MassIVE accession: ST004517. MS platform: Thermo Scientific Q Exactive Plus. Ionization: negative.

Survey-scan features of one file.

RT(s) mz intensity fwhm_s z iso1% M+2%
1083 738.5072 9.1e4 4 - - -
1083 523.3048 9.0e4 4 - - -
1083 374.9065 9.1e5 2 - - -
1083 442.8939 7.5e5 2 - - -
1083 355.9589 6.7e5 3 - - -
1083 367.9063 6.5e5 3 - - -
1083 287.9715 6.2e5 3 - - -
1083 810.5738 5.0e5 4 1 49 11
1083 423.9463 4.9e5 4 - - -
1083 333.9381 3.9e5 3 - - -
1083 491.9336 3.7e5 4 - - -
1083 533.2919 3.6e5 4 1 31 -
1083 112.9814 3.3e5 6 - - -
1083 325.9064 2.5e5 2 - - -
1083 401.9252 2.5e5 5 - - -
1083 339.9116 2.4e5 2 - - -
1083 559.9206 2.4e5 4 - - -
1083 265.9506 2.3e5 5 - - -
1083 627.9083 2.2e5 3 - - -
1083 535.2658 1.9e5 2 - - -
1083 599.3202 1.8e5 5 1 33 -
1083 469.9131 1.8e5 4 - - -
1083 137.0356 1.8e5 3 - - -
1083 601.2792 1.4e5 3 - - -
1083 537.9012 1.3e5 3 - - -
1083 112.9801 1.2e5 4 - - -
1083 561.2808 1.2e5 3 - - -
1083 129.9363 1.2e5 6 - - -
1083 824.5889 1.1e5 4 1 43 -
1083 782.5432 1.1e5 3 - - -
1083 796.5565 1.1e5 6 1 58 -
1083 923.5590 9.0e4 4 - - -
1084 136.8631 6.6e5 3 - - -
1084 155.8742 4.8e5 3 - - -
1084 362.8754 3.3e5 4 1 27 -
1084 173.9262 3.0e5 5 - - -
1084 157.8721 2.7e5 2 - - -
1084 158.9786 1.6e5 3 - - -
1084 483.2730 1.5e5 7 1 26 25
1085 146.9234 8.0e5 7 - - -
1085 146.9387 6.9e5 7 - - -
1085 90.9335 2.5e5 7 - - -
1085 145.9418 1.8e5 4 - - -
1085 338.8592 1.3e5 15 - - -
1085 89.9257 1.2e5 4 - - -
1085 342.8550 1.2e5 3 - - -
1085 340.8602 1.1e5 4 - - -
1086 126.8810 5.4e5 6 - - -
1086 170.8709 4.8e5 6 - - -
1086 128.8781 3.2e5 6 - - -
1086 172.8679 3.0e5 7 - - -
1086 180.8998 3.0e5 12 - - -
1086 390.8703 2.6e5 6 1 25 7
1086 136.9098 1.2e5 11 - - -
1086 621.4372 9.7e4 7 - - -
1087 158.8468 3.4e5 3 - - -
1087 136.8946 2.1e5 4 - - -
1087 221.9029 2.1e5 3 - - -
1087 182.9002 1.1e5 4 - - -
1087 94.9808 1.0e5 3 - - -
1087 169.8339 9.0e4 3 - - -
1088 215.8686 7.1e5 8 - - -
1088 209.8339 6.5e5 3 - - -
1088 125.8732 5.3e5 5 - - -
1088 217.8657 4.7e5 8 - - -
1088 244.8507 4.4e5 3 - - -
1088 246.8478 4.2e5 3 - - -
1088 127.8703 3.3e5 5 - - -
1088 257.8194 2.4e5 3 - - -
1088 255.8223 2.3e5 3 - - -
1088 161.8499 1.8e5 3 - - -
1088 163.8469 1.8e5 3 - - -
1088 163.8974 1.3e5 6 - - -
1088 203.8445 1.2e5 3 - - -
1088 166.8331 1.0e5 3 - - -
1088 254.8797 1.9e5 9 - - -
1088 165.8918 1.7e5 8 - - -
1088 256.8767 1.3e5 9 - - -
1088 167.8891 1.2e5 8 - - -
1089 187.8612 4.9e5 7 - - -
1089 189.8582 3.0e5 6 - - -
1089 141.8681 9.1e4 7 - - -
1090 146.9660 9.3e5 8 - - -
1090 197.8900 1.5e5 13 - - -
1090 101.9809 3.5e5 13 - - -
1090 168.9868 1.6e5 19 - - -
1091 197.9633 1.6e5 6 - - -
1093 225.8976 2.3e5 16 - - -
1093 264.9085 9.9e4 13 - - -
1094 146.9388 8.3e5 13 1 2 -
1094 117.9287 3.5e5 21 1 7 -
1094 102.9488 1.8e5 20 - - -
1094 336.8587 9.6e4 11 - - -
1094 188.9333 8.9e4 20 - - -
1094 212.9374 8.8e4 18 - - -
1094 206.9729 3.3e5 21 - - -
1094 114.9341 1.4e5 25 - - -
1094 185.9498 1.2e5 14 - - -
1094 217.9888 8.7e4 18 - - -
1096 178.9780 3.8e5 31 1 4 -
1097 146.9661 7.8e5 3 - - -
1104 89.0245 6.6e5 21 - - -
1105 146.9660 9.5e5 11 - - -
1116 89.0246 6.4e5 2 - - -
1120 111.0200 1.1e5 54 - - -
1122 146.9661 8.5e5 16 - - -
1132 89.0245 7.5e5 12 - - -
1138 146.9661 7.1e5 2 - - -
1138 89.0245 7.4e5 1 - - -
1139 112.9857 9.1e5 18 - - -
1139 146.9661 7.1e5 5 - - -
1146 146.9661 6.0e5 10 - - -
1155 146.9661 5.2e5 10 - - -
1155 112.9857 7.6e5 33 - - -
1164 88.9881 2.1e5 12 - - -
1165 146.9661 4.5e5 13 - - -
1165 89.0246 7.7e5 2 - - -
1165 91.0037 1.4e5 90 - - -
1171 88.9881 2.7e5 9 - - -
1173 91.0037 1.4e5 13 - - -
1178 146.9661 3.7e5 5 - - -
1182 96.9602 1.4e5 10 - - -
1185 146.9661 3.4e5 6 - - -
1187 89.0246 8.1e5 2 - - -
1187 129.0558 1.1e5 102 - - -
1188 146.9661 3.0e5 4 - - -
1188 89.0245 8.3e5 4 - - -
1192 96.9602 1.4e5 5 - - -
1193 146.9662 3.1e5 7 - - -
1196 88.9881 4.5e5 20 - - -
1198 91.0037 1.4e5 3 - - -
